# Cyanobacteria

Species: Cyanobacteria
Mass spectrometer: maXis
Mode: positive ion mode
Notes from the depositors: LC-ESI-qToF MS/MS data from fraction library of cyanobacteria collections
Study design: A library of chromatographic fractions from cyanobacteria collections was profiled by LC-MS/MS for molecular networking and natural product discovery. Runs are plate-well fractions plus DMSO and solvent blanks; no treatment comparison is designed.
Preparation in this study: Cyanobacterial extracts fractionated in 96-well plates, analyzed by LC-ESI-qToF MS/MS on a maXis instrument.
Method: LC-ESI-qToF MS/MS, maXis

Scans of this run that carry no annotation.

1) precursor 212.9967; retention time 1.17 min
m/z (Th): 97.9926 98.9964 106.9988 108.9908 111.0406 116.0046 116.9730 125.0112 137.0011 137.0560 137.9987 143.0211 146.0065 147.0028 152.9875 155.0052 155.0250 168.0618 176.0079 177.0117 178.0007 192.1057 194.9546 200.0025
RA: 33 10 27 7 8 8 6 9 97 6 17 6 100 6 7 6 6 7 37 8 8 6 7 6

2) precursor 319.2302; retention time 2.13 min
m/z (Th): 84.0660 133.0962 134.9901 149.9625 162.9728 163.9743 164.9683 166.9953 176.0096 180.9859 182.9924 188.9740 207.0633 240.9872 241.9938 242.9831 244.1397 258.9983 261.1976 317.2080
RA: 4 6 7 5 100 5 13 5 7 22 7 6 6 39 4 10 6 4 5 9

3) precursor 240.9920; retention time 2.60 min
m/z (Th): 111.0825 116.9687 134.9763 136.9418 143.9810 149.0403 162.9724 163.9730 164.9684 167.9585 171.0704 176.9349 179.9709 180.9843 182.9816 198.0063 198.9940 204.0019 212.8769 218.9534 221.9408 227.0336 235.9566 239.0851
RA: 5 6 6 5 5 5 100 13 9 4 5 5 4 24 5 4 7 4 4 5 6 6 5 4

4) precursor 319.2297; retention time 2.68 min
m/z (Th): 118.9810 131.9642 134.9854 136.9742 137.1513 140.1414 162.8065 162.9722 163.9818 164.9705 171.0806 174.0767 178.9468 180.9845 190.1328 196.1482 229.0981 233.1189 236.9142 237.9660 240.9873 242.9778 244.0835 256.0064 258.9970 295.1097 297.0479 317.1439
RA: 7 7 7 8 7 6 8 100 8 7 8 7 7 29 9 8 7 7 7 7 43 13 7 7 7 9 8 9

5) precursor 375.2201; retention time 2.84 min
m/z (Th): 112.0220 115.0843 158.8041 175.0668 192.9864 196.0284 206.0906 206.1277 218.1147 220.9307 236.0787 243.0989 249.1559 256.1721 259.1109 262.1632 269.1141 284.0697 289.1267 289.1504 293.2052 294.9286 299.1956 305.0345 339.1829 343.1935 357.2071 373.2015
RA: 20 17 24 19 17 17 23 17 19 24 19 19 19 17 17 17 17 17 19 19 19 19 17 17 17 18 22 100

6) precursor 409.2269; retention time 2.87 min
m/z (Th): 130.0917 147.1172 159.0750 193.0836 194.0800 195.1028 197.0803 205.1214 222.1273 277.1405 278.8512 279.1571 290.1885 291.1153 293.1355 295.1516 332.1858 349.1586 357.1729 359.1805 361.1969 375.1783 375.2139 377.1891 379.2054 383.7136 407.1310 407.2025
RA: 12 14 19 18 12 21 16 15 14 100 15 16 13 17 45 16 14 12 14 15 12 21 14 22 15 12 12 93

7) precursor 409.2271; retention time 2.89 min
m/z (Th): 193.0815 194.0878 196.0898 214.0514 217.0638 245.1123 254.1091 259.1281 277.1416 289.1422 291.1226 291.1502 291.1913 293.1372 295.1559 317.1712 330.1831 330.2880 353.1939 361.2010 362.9056 364.2086 375.1740 375.2131 376.7016 379.2047 393.2334 407.2030
RA: 19 14 16 13 13 15 20 14 100 16 24 16 15 58 13 22 17 14 13 29 14 17 16 29 14 14 17 92

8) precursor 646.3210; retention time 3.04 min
m/z (Th): 98.0601 116.0704 121.1134 125.0456 141.0451 155.0644 161.1272 177.9818 180.1095 184.0985 224.0444 244.1339 252.1173 276.1592 277.1620 280.1092 295.1483 295.1916 312.1381 393.2251 438.2419 504.2755 539.2512 597.2718 628.3010 629.3019 630.3024 631.3060
RA: 6 6 9 6 6 11 6 7 6 16 30 19 6 11 7 12 6 7 7 8 7 11 6 7 100 55 35 12

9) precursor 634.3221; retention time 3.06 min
m/z (Th): 105.0702 119.0830 147.0796 174.1125 184.0976 187.1142 188.0722 210.0283 221.0875 224.0466 227.1125 244.1333 262.1444 264.1579 269.1506 272.1447 280.1096 281.1131 282.1063 300.1382 332.1609 483.2144 548.2921 584.2700 616.2990 617.3003 618.2968 619.2990
RA: 5 5 4 5 14 4 4 4 4 11 4 16 5 9 4 4 12 4 6 5 6 5 4 7 100 47 43 18

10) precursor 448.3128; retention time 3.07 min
m/z (Th): 147.0545 163.0724 188.1266 191.0972 208.0752 214.1270 219.0936 233.1127 245.1086 259.1270 296.1157 311.1805 315.1553 318.1763 319.1587 335.1503 370.0680 374.2027 375.2197 379.2552 403.1933 409.2233 412.2825 417.2247 420.2149 430.3047 442.2341 443.0864
RA: 48 45 49 51 51 63 46 100 45 79 46 47 65 73 90 65 45 45 90 56 48 59 56 77 45 70 50 55

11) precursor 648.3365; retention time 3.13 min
m/z (Th): 177.0884 189.0800 191.0341 197.0776 198.1151 199.1154 224.0486 244.1350 264.1605 276.1587 280.1089 281.1372 332.1616 334.1658 366.2077 377.2329 391.2070 409.2180 560.3033 562.3156 567.0037 628.3023 629.2991 630.3160 631.3160 632.3129 633.3137 646.3036
RA: 7 7 5 5 15 5 13 24 8 9 17 7 11 5 5 7 5 10 5 13 5 25 7 100 68 36 25 5

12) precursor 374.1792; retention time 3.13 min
m/z (Th): 119.0831 121.0260 149.0631 167.0389 193.1275 205.1119 206.1192 214.0515 221.0935 233.1129 235.1361 245.1450 261.1458 271.1618 288.1599 293.2125 295.1567 297.1167 302.1220 303.1711 315.1342 334.0966 343.1849 345.1393 345.2046 357.2010 359.2204 372.1922
RA: 27 27 26 30 26 29 27 26 28 26 35 39 100 25 35 29 26 25 26 30 26 26 44 26 78 46 83 37

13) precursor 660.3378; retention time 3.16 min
m/z (Th): 116.0724 119.0875 124.0405 147.0788 147.0981 188.1250 197.0664 198.1148 219.1595 224.0470 225.0505 226.0443 244.1350 252.1176 265.1377 276.1585 280.1056 281.1157 281.1414 294.1705 298.1137 313.1787 314.1388 491.2668 642.3149 643.3115 644.3120 645.3156
RA: 7 7 7 8 7 6 6 10 8 22 8 10 14 8 7 11 10 7 7 7 8 11 8 6 100 44 35 15

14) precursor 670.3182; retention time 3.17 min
m/z (Th): 142.0468 148.0772 204.1042 224.0475 238.0645 244.1335 250.0710 256.1211 264.1590 269.0849 295.1270 300.1501 301.2095 304.1387 339.1529 340.1524 359.2249 365.1993 476.2448 549.2759 634.3297 650.2579 651.2563 652.2523 653.2609 654.2643 656.3299 668.2751
RA: 23 15 12 22 13 18 14 19 38 13 13 12 12 14 100 21 15 21 12 15 18 46 24 88 27 17 33 26

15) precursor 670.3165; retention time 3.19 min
m/z (Th): 107.0855 128.0726 147.0908 159.1153 160.0807 208.0466 216.1410 218.0541 224.0505 244.1332 254.1345 256.1169 282.1032 339.1476 341.1689 348.2186 390.1960 419.2060 534.2354 549.2687 550.2670 572.0728 582.2623 650.2603 651.2659 652.2554 653.2570 654.2484
RA: 10 11 12 11 11 14 11 18 15 13 12 25 14 30 16 11 10 10 10 14 13 13 12 100 65 83 40 28

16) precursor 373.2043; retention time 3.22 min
m/z (Th): 107.0851 128.0072 132.0511 151.0733 167.1468 168.9967 175.0759 177.0866 207.0966 232.9244 253.2056 260.3071 261.1458 265.1394 266.1388 278.1105 294.1429 299.1591 299.1955 315.1961 318.1760 343.1891 344.1985 345.2037 355.1788 357.2043 359.2184 371.1880
RA: 28 26 25 27 25 30 44 75 32 30 26 30 33 38 34 27 26 26 38 35 28 100 34 34 32 31 34 40

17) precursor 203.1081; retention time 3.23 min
m/z (Th): 105.0320 116.0600 122.0331 123.0840 125.0546 145.1111 146.0653 146.8954 148.1208 155.9705 160.0682 161.0997 162.0534 162.9756 164.0100 167.1059 171.1094 174.0571 175.0577 180.9891 181.0270 188.2114 201.0959 201.1241
RA: 28 23 28 29 21 30 26 27 25 25 26 27 28 60 21 22 22 100 25 18 25 22 28 24

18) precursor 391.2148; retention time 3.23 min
m/z (Th): 116.0857 121.0676 129.0723 131.0879 133.0686 149.0270 168.0875 175.0788 193.0861 205.1177 258.1574 259.1272 260.1327 261.1448 262.1527 277.1389 287.1619 313.1814 315.1963 327.1569 341.1746 343.1948 359.1833 359.2268 361.2073 373.1952 389.1891 391.2090
RA: 10 12 11 10 12 11 11 10 10 17 14 15 14 52 24 14 16 11 15 14 13 12 13 12 12 14 20 100

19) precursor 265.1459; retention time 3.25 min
m/z (Th): 49.0652 107.0851 119.0878 120.0889 133.1011 134.9767 135.0853 151.1227 163.0703 163.1148 165.1261 180.0701 181.0890 188.0534 189.0565 197.0571 198.0551 206.0641 209.1107 219.0988 222.9831 228.0593 229.1561 234.0413 236.1039 263.1237 263.1620 265.1424
RA: 1 2 1 1 2 4 1 1 2 2 2 2 1 5 1 11 2 1 1 4 1 2 2 1 1 2 3 100

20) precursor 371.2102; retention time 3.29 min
m/z (Th): 47.0209 122.1079 135.1178 147.1175 151.0149 167.0672 177.1124 195.0976 223.1314 229.0503 230.0876 235.0912 251.1278 252.1400 253.1840 257.1139 265.1422 266.0901 266.1471 267.1132 278.1642 280.1027 283.1117 329.6595 333.9698 368.3860 369.1236 369.2269
RA: 10 9 14 12 11 11 10 14 14 12 9 13 33 11 9 12 100 9 16 38 11 10 11 10 12 10 12 15

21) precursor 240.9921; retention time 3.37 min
m/z (Th): 105.0725 116.0018 118.9874 121.1178 125.1011 139.0455 142.0790 146.1074 151.0780 152.0605 155.1066 160.0440 162.9735 163.9759 164.9682 169.0250 173.9899 175.1442 180.9845 181.1203 181.9812 183.0647 183.0954 190.1106 203.1043 203.1269 214.0686 221.0458
RA: 6 5 5 6 6 5 6 6 7 5 8 6 100 10 16 6 6 5 42 10 8 5 6 6 22 6 5 6

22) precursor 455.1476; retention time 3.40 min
m/z (Th): 177.0929 205.1202 207.1460 209.0868 209.1213 216.1264 216.8994 261.1439 275.1249 277.1082 280.0553 285.1405 305.0447 309.1670 332.1602 337.1917 343.1870 348.8274 349.2088 349.8987 360.2562 362.2155 381.1713 391.2135 411.1804 425.1242 448.1292 453.2463
RA: 37 25 26 27 30 24 27 38 100 24 26 24 24 25 26 49 44 26 48 29 26 42 24 24 25 24 27 54

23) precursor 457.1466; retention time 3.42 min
m/z (Th): 85.0046 179.1226 209.0724 231.1176 235.0889 257.1080 260.1385 265.1392 275.1250 276.1292 304.0723 319.2169 334.2122 343.1829 357.1918 359.2184 371.1826 375.2104 375.2696 386.0598 409.1249 410.2206 420.1280 422.5202 423.1219 455.1419 455.2290 455.3499
RA: 9 9 10 8 9 15 14 9 53 21 10 9 11 11 8 17 9 25 9 8 16 8 9 8 13 100 12 8

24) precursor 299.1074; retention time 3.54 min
m/z (Th): 57.8948 91.0062 125.0568 136.9766 137.0931 149.0923 162.9702 165.1410 177.9900 179.9655 185.1415 199.0943 200.9717 208.1414 210.1013 212.9895 218.9736 219.1074 220.9427 223.1290 223.9394 224.1341 236.9848 251.2012 258.1158 258.1445 259.1156 297.1679
RA: 21 21 22 24 24 100 22 22 21 25 26 25 26 24 38 23 21 25 35 64 36 22 34 35 26 21 40 59

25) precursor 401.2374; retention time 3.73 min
m/z (Th): 106.0728 125.1060 149.1353 169.1033 173.0703 175.0764 179.0699 181.0461 181.1023 185.1419 190.0564 200.1491 211.0662 223.1048 258.1322 269.2258 272.2154 285.0171 287.2419 294.8917 307.1313 321.0838 341.2087 342.2108 344.3086 353.0900 383.4573 399.3035
RA: 26 28 31 28 32 28 29 26 24 34 25 25 26 26 25 23 37 25 39 26 23 28 100 30 27 26 27 37

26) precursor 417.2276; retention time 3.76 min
m/z (Th): 91.0518 139.0434 143.9268 148.9868 181.0912 193.0224 256.2009 261.1493 275.1252 279.1239 297.1409 303.1527 305.1549 315.1466 325.1776 331.9829 332.1943 340.0376 347.1536 357.2017 379.0500 385.1963 386.2052 387.2137 400.2167 415.2129 415.3196 417.2229
RA: 8 9 9 9 12 9 8 12 8 12 10 12 8 13 12 8 9 8 9 15 9 26 11 13 10 12 9 100

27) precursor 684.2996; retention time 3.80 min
m/z (Th): 146.1004 156.0052 193.9885 223.0568 277.1689 303.1810 307.1495 315.1235 337.1189 342.1178 355.1752 398.1323 406.1358 417.2181 418.4890 437.1866 442.1185 495.1781 500.1862 553.2285 555.2047 581.2241 583.2194 584.2150 599.2335 601.2358 640.2656 682.2820
RA: 44 47 42 42 41 47 47 43 43 41 44 49 43 86 44 62 44 44 60 47 46 68 48 44 91 100 42 52

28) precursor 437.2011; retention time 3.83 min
m/z (Th): 54.9028 94.9592 153.1005 161.0573 173.0202 181.0911 186.0877 203.0364 223.0210 238.1196 252.1017 259.1654 261.1202 272.9474 279.1337 303.2194 341.1613 350.1782 351.2143 355.2839 357.1511 357.2063 367.9539 379.6893 400.9346 434.2766 434.3140 435.2283
RA: 49 62 47 60 47 47 57 47 53 65 49 54 59 56 55 48 56 63 48 48 51 96 62 55 51 52 49 100

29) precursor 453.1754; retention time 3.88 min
m/z (Th): 121.1048 205.0919 211.0667 213.0423 226.1348 262.0988 265.1427 269.1305 275.1662 277.1491 285.1039 317.1881 321.1223 332.1896 336.1258 337.0861 350.1933 351.1800 357.1659 373.1953 373.2410 374.4108 380.4500 388.1472 433.2738 450.1425 451.1851 451.2907
RA: 50 48 46 48 61 47 73 50 46 50 49 48 50 48 50 53 50 77 49 100 49 48 48 46 58 84 46 46

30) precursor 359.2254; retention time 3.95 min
m/z (Th): 173.0937 177.0854 177.1335 178.0963 178.1255 194.9379 197.1392 207.1039 207.1378 217.1256 229.1225 229.1586 261.1433 279.1946 281.1751 283.9890 301.1820 305.2470 306.1830 327.1905 327.9632 328.2021 329.2241 341.2061 342.2229 343.2288 357.2043 359.2203
RA: 10 11 9 10 9 10 12 10 10 11 14 9 16 12 11 9 9 12 9 25 9 9 9 23 15 31 37 100

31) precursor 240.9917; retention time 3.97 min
m/z (Th): 93.0721 120.0826 126.9424 127.0792 135.8912 136.0908 139.0506 139.1539 147.0355 153.0910 162.9745 164.9710 168.8238 171.0393 180.9850 181.0968 183.1030 188.1008 194.1053 194.1358 198.9976 200.1433 204.0004 209.1017 225.1904 229.0293 239.1238 239.1603
RA: 9 8 7 9 7 7 7 8 9 10 100 7 7 9 32 8 14 8 17 7 8 9 8 8 7 7 7 16

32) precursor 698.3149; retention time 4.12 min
m/z (Th): 99.0478 132.9814 191.1057 239.1066 275.1418 333.2121 341.2168 348.0999 365.1347 375.2316 387.2109 395.2133 401.9837 456.1107 458.1659 488.8131 519.0867 526.6636 532.2595 551.2341 577.2780 596.2306 607.3242 613.2504 615.2486 616.2535 655.1668 698.3050
RA: 7 8 8 7 8 9 8 8 8 9 7 7 8 8 7 8 7 7 8 13 7 12 10 22 14 7 8 100

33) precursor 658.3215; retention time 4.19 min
m/z (Th): 112.0368 156.0698 190.1740 211.0542 247.1338 253.1012 292.1532 298.1123 309.7345 339.2526 345.2440 393.2255 429.1802 448.8124 460.0205 517.2380 555.2712 597.8853 608.2808 610.2678 613.2930 626.2820 626.3580 627.2870 628.2863 629.2897 630.3019 642.3035
RA: 8 9 9 8 9 11 9 8 10 9 14 10 10 9 9 11 10 8 9 8 12 100 9 13 32 14 12 10

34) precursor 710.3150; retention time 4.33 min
m/z (Th): 148.1499 205.0634 249.1053 294.2114 313.1061 335.1614 335.2835 342.0757 373.0988 395.1656 398.1332 457.1737 464.1963 500.9878 513.2042 514.2056 554.2335 575.8441 595.2460 601.1795 613.2480 626.3230 627.2717 628.2800 650.2638 666.2732 668.2609 692.2916
RA: 46 45 60 47 45 72 56 48 47 67 78 69 46 46 54 45 61 47 69 46 55 65 66 59 49 56 49 100

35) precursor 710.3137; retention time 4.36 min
m/z (Th): 106.8529 207.1033 249.0869 291.1060 307.1281 309.2059 323.7561 335.1617 336.6551 349.1029 353.1658 389.0024 526.2271 569.1254 569.2631 587.0927 595.2374 612.3220 616.0161 627.2642 653.3644 654.2380 656.2392 656.3029 659.7029 668.2870 692.2914 694.2844
RA: 31 27 39 32 32 27 28 27 28 29 34 30 30 27 30 27 27 27 27 32 27 32 36 44 34 31 100 36

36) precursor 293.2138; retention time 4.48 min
m/z (Th): 105.0645 111.0804 135.1196 139.1114 142.1488 149.0888 151.1115 160.1336 161.1383 173.0098 174.1346 177.1201 191.1028 193.0832 215.0776 219.0682 224.9691 248.1580 250.1296 255.1412 255.1774 259.2105 260.2335 273.1810 274.1885 275.1977 283.0042 291.1919
RA: 20 21 20 18 18 20 28 22 30 22 20 18 21 20 22 20 21 24 23 23 19 19 22 27 19 100 21 85

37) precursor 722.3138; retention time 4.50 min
m/z (Th): 123.0729 133.9815 163.0708 265.0682 277.1326 305.1946 311.1337 316.1561 327.2137 430.2427 449.1360 451.1658 479.3334 508.2480 536.2026 569.2062 570.2607 576.2535 593.2253 595.2316 605.3883 608.8159 620.2714 637.2419 638.2494 639.2466 640.2556 662.2817
RA: 35 39 31 31 30 35 35 31 35 31 37 61 38 32 35 34 34 42 46 50 31 32 32 99 37 78 100 35

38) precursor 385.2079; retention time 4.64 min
m/z (Th): 107.0485 128.9503 147.1826 158.0015 164.0814 175.1142 200.8476 243.1363 244.0557 259.1496 263.0729 267.0972 271.0951 283.0969 284.0990 286.2375 307.1622 309.2018 310.2112 325.2173 337.1743 339.1832 343.0131 355.1953 356.1137 356.2114 367.1948 383.3592
RA: 8 8 7 10 9 8 7 8 10 8 7 8 20 100 15 7 15 27 12 8 14 7 8 9 8 8 9 7

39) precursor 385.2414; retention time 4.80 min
m/z (Th): 105.0113 150.0962 166.9949 171.9092 185.0058 187.0715 195.0930 207.1029 213.1639 235.1314 236.1355 243.1017 253.1420 275.1247 289.1297 291.1637 309.1997 310.2089 315.1443 325.1705 327.0979 327.2311 334.1215 345.2348 349.1246 355.1634 363.1591 377.0217
RA: 8 8 7 8 8 8 8 20 9 11 9 8 9 10 8 9 100 24 7 15 7 10 8 9 8 8 8 8

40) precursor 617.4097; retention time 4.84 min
m/z (Th): 149.0902 159.0387 188.0772 191.1465 203.0701 214.0801 215.1017 221.1375 223.1456 243.0844 245.1101 257.1086 258.1194 283.0605 287.1568 310.2140 312.1663 313.1783 319.2237 325.1751 329.1718 331.1833 331.2864 332.1874 333.2007 482.8813 572.3240 576.0484
RA: 7 10 15 7 9 8 8 7 7 13 8 18 7 7 7 8 8 7 9 6 11 100 8 26 16 7 7 7

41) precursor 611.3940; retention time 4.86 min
m/z (Th): 181.0565 211.0639 213.0723 221.0874 225.0784 229.0746 230.0760 239.0931 243.0873 244.0958 247.0862 257.1045 275.1162 289.1366 291.1503 295.1630 307.1593 308.1571 322.1285 325.1665 326.1714 337.1668 343.1781 344.1736 353.1674 383.1722 479.2732 507.3012
RA: 23 84 17 10 27 68 15 30 16 16 28 36 34 14 10 11 92 19 11 100 20 11 26 13 16 17 11 16

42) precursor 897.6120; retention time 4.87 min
m/z (Th): 211.0636 212.0675 225.0831 229.0727 230.0783 239.0952 243.0879 247.0835 257.1054 258.1072 307.1587 308.1603 325.1684 326.1720 331.1815 341.1594 343.1775 344.1800 383.1729 384.1754 411.2021 479.2654 480.2720 507.3002 575.3604 611.3810 612.3832 613.3875
RA: 50 6 6 47 7 21 6 15 17 6 49 9 59 11 7 5 27 9 12 6 8 28 5 8 6 100 30 8

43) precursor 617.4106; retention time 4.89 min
m/z (Th): 103.9840 145.0211 166.1037 173.8692 187.0717 205.0805 205.1201 217.0804 219.1091 229.0786 235.0857 239.0631 246.1599 257.1146 309.2030 310.2317 313.1747 314.1206 316.1332 331.1857 332.1882 333.2013 335.1883 348.1623
RA: 7 10 3 3 6 3 3 13 3 4 4 4 5 8 6 3 11 3 3 100 28 19 5 3

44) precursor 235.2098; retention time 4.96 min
m/z (Th): 91.0722 93.0871 95.1028 107.1066 109.1268 119.1337 121.0948 123.1083 125.8586 131.1146 133.1309 137.1216 137.1589 149.1634 151.1440 151.1828 165.1601 171.1556 175.1907 189.0601 189.2052 191.2199 195.1265 197.0967 211.1060 215.2252 217.2432 233.2461
RA: 12 13 12 22 22 14 14 13 14 13 14 15 12 21 14 21 13 26 30 17 13 22 13 14 27 13 100 23

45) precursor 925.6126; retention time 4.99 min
m/z (Th): 159.1506 205.1720 211.1605 217.1786 229.1827 230.1875 231.2000 269.2258 307.2969 313.3165 314.3228 331.3357 353.3257 355.3445 357.3047 357.3374 367.3347 537.5073 611.6529 617.6822 634.6481 635.6635 639.6683 640.6752 641.6789 642.6781 643.6580 922.4229
RA: 6 7 11 19 15 6 5 6 10 35 9 43 16 17 7 9 6 5 6 6 5 5 100 26 13 7 5 22

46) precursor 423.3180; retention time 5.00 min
m/z (Th): 95.1291 109.1496 121.1572 147.1850 155.1748 157.1717 163.1901 167.1528 175.2258 179.2256 183.2220 233.2649 251.3139 272.1570 276.3291 289.3472 293.3354 305.3601 309.3493 310.3475 369.4464 387.4650 388.4755 403.4403 405.4832 406.4846 407.4972 408.4973
RA: 18 12 17 12 50 10 10 10 11 13 9 12 21 9 10 11 17 10 31 13 11 19 10 10 100 22 26 12

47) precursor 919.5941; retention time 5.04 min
m/z (Th): 211.1594 217.1797 223.1633 229.1803 241.1874 247.1960 251.2070 269.2264 291.2576 292.2665 307.2949 309.2799 310.2774 325.3130 331.3063 347.3183 349.3240 367.3457 383.3455 405.3377 479.4815 501.4753 503.4888 611.6600 633.6495 634.6503 635.6642 639.6698
RA: 61 22 19 49 23 25 19 19 40 22 90 23 20 72 100 22 65 21 48 45 70 34 22 35 63 43 41 53

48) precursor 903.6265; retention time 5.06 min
m/z (Th): 211.1587 217.1774 229.1830 230.1856 308.3013 313.3154 325.3131 326.3184 331.3344 332.3374 617.6762 618.6802
RA: 5 14 33 6 3 20 4 4 100 16 44 15

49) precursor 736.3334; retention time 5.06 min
m/z (Th): 201.1465 206.1259 211.1574 229.1764 239.1275 264.2802 291.3287 321.2842 325.3071 406.3822 436.3502 449.4061 543.6674 552.4483 596.4897 613.5102 614.2580 650.5361 651.5541 652.5632 653.5552 654.5522 657.0615 696.5908 697.6013 732.5948 733.5998 734.5851
RA: 12 13 23 13 12 13 13 17 17 13 23 15 15 19 14 24 15 20 100 44 47 22 12 13 15 22 21 47

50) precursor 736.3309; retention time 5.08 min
m/z (Th): 236.1959 238.2146 245.1743 321.2942 416.6596 437.3524 438.3570 466.6512 550.4728 552.4724 593.4978 608.5146 609.5173 611.4946 613.5439 615.5029 633.5447 634.5677 651.5591 652.5614 653.5557 654.5548 655.5686 697.5991 698.6048 732.5965 733.6118 734.5922
RA: 18 20 19 16 10 11 11 11 35 11 11 19 16 15 14 12 17 15 100 38 21 21 11 15 12 38 18 32

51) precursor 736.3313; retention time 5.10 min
m/z (Th): 101.0830 173.1587 199.1924 242.1119 256.0132 309.2790 355.2316 401.3177 436.2457 451.3941 473.2768 539.3389 550.3481 589.3967 591.4039 633.3985 635.3982 650.3976 651.4098 652.3166 652.4182 653.4118 692.4330 708.4804 712.2186 732.4314 733.4308 734.4304
RA: 11 9 9 10 9 21 9 14 16 10 9 10 12 14 13 30 15 11 100 10 30 61 13 15 9 15 12 22
